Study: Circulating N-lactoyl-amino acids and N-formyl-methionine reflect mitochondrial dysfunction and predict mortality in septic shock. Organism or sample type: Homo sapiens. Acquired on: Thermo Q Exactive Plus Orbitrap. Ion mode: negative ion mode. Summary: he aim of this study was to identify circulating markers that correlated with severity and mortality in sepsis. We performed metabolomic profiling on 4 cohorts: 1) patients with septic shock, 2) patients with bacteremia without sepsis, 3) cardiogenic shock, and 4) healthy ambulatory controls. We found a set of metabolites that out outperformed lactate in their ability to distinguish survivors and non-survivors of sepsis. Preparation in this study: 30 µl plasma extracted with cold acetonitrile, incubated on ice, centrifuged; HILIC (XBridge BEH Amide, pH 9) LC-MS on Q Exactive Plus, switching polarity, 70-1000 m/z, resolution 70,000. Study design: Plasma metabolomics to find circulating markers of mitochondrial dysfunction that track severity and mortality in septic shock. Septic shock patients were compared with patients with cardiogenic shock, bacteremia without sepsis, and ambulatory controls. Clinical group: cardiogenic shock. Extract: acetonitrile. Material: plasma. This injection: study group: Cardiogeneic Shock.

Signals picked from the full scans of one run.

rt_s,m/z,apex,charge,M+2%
156,143.035,9.5e4,-,-
156,181.051,8.2e4,-,-
156,256.116,7.6e4,-,-
156,446.292,7.6e4,-,-
156,301.156,7.1e4,-,-
156,199.007,6.5e4,-,-
156,616.203,6.3e4,-,-
156,166.051,5.6e4,-,-
156,261.613,5.3e4,-,-
156,262.621,5.3e4,-,-
156,200.986,5.1e4,-,-
156,263.078,4.9e4,-,-
156,357.183,4.8e4,-,-
156,108.022,4.8e4,-,-
156,275.120,4.7e4,-,-
156,138.020,4.3e4,-,-
156,297.171,4.3e4,-,-
156,139.007,4.1e4,-,-
156,263.628,4.1e4,-,-
156,405.265,4.0e4,-,-
156,180.952,3.5e4,-,-
156,255.114,3.4e4,-,-
156,79.957,3.3e4,-,-
156,529.339,3.2e4,-,-
156,245.103,2.9e4,-,-
157,113.025,6.0e5,-,-
157,283.192,3.9e5,1,-
157,232.029,3.4e5,-,-
157,189.113,3.3e5,1,-
157,214.145,3.1e5,-,-
157,499.292,1.5e5,-,-
157,367.104,1.4e5,-,-
157,177.041,1.2e5,-,-
157,157.051,1.2e5,-,-
157,180.034,8.8e4,-,-
157,114.934,8.6e4,-,-
157,511.219,8.4e4,-,-
157,625.360,8.0e4,-,-
157,297.207,7.3e4,-,-
157,97.030,5.6e4,-,-
